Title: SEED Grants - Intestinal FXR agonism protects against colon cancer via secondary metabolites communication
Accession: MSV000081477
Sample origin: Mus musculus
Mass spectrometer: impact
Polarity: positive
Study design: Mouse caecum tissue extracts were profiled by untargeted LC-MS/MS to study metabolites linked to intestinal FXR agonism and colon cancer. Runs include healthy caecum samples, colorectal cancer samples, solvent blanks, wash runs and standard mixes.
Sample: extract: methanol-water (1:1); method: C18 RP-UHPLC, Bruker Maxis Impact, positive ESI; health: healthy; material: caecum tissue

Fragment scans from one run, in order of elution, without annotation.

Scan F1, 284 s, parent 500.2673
(500.269,14)
(212.139,13)
(212.103,13)
(211.136,84)
(211.099,100)
(210.129,8)
(210.093,6)
(198.123,6)
(197.120,45)
(196.113,6)
(183.104,6)

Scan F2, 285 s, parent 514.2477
(511.314,5)
(457.309,5)
(439.296,4)
(277.082,4)
(226.117,19)
(225.115,100)
(224.107,9)
(211.136,9)
(211.098,11)
(197.120,18)
(184.089,22)
(183.103,42)
(182.096,6)

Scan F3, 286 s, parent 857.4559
(753.394,42)
(640.318,63)
(517.291,37)
(516.287,100)
(511.279,37)
(488.297,33)
(440.290,37)
(417.217,35)
(385.246,95)
(383.209,51)
(357.249,45)
(315.131,33)
(284.138,85)
(272.163,81)
(256.147,49)
(254.153,98)
(243.135,73)
(204.099,58)
(201.124,36)
(187.072,37)
(183.112,37)
(133.061,78)

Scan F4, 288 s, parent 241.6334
(212.144,6)
(211.134,18)
(199.090,5)
(198.124,17)
(197.120,100)
(196.113,19)
(190.088,5)
(183.103,24)
(182.094,4)
(172.038,8)
(166.077,6)
(162.057,4)
(155.083,9)
(134.060,4)
(131.086,5)
(118.066,7)
(107.066,7)
(106.074,9)
(98.058,31)
(92.054,6)

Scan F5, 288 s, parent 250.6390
(214.122,7)
(212.141,7)
(211.136,21)
(198.125,14)
(197.120,100)
(196.113,10)
(172.041,7)
(166.077,5)
(144.046,5)
(106.072,14)
(99.063,5)
(98.057,23)

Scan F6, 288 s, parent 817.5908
(374.280,14)
(373.277,53)
(356.270,26)
(355.266,100)
(337.255,11)
(159.118,5)

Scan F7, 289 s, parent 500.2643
(500.264,8)
(212.137,15)
(211.134,100)
(210.127,8)
(197.118,20)
(196.112,4)

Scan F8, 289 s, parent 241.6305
(224.124,7)
(214.128,9)
(212.143,15)
(211.136,13)
(198.120,15)
(197.118,100)
(196.109,24)
(194.098,7)
(184.132,9)
(183.102,10)
(182.095,12)
(177.016,8)
(168.063,10)
(155.086,8)
(130.068,11)
(109.070,8)
(106.069,9)
(99.061,8)
(98.075,10)
(98.053,20)
(98.014,7)
(77.040,9)

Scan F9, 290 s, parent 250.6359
(214.120,6)
(212.139,6)
(211.134,27)
(198.122,18)
(197.117,100)
(196.110,10)
(183.103,6)
(172.038,6)
(166.076,6)
(106.071,8)
(98.056,20)

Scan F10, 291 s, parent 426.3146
(373.267,14)
(356.259,22)
(355.257,100)
(353.242,19)
(338.250,12)
(337.249,35)
(319.239,12)
(247.167,10)
(227.176,10)
(201.164,10)
(199.145,11)
(195.136,10)
(193.122,10)
(185.130,12)
(181.116,12)
(173.129,13)
(161.129,21)
(159.114,22)
(147.114,12)
(135.117,11)
(133.101,13)
(121.099,9)

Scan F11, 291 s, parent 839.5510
(449.281,5)
(448.269,6)
(447.266,8)
(432.274,32)
(431.270,100)
(430.257,11)
(429.253,21)

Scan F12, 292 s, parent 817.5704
(389.262,7)
(374.271,16)
(373.268,60)
(371.253,11)
(356.261,27)
(355.258,100)
(354.245,7)
(353.242,21)
(338.252,5)
(337.247,16)
(335.232,6)
(271.166,4)
(159.115,5)
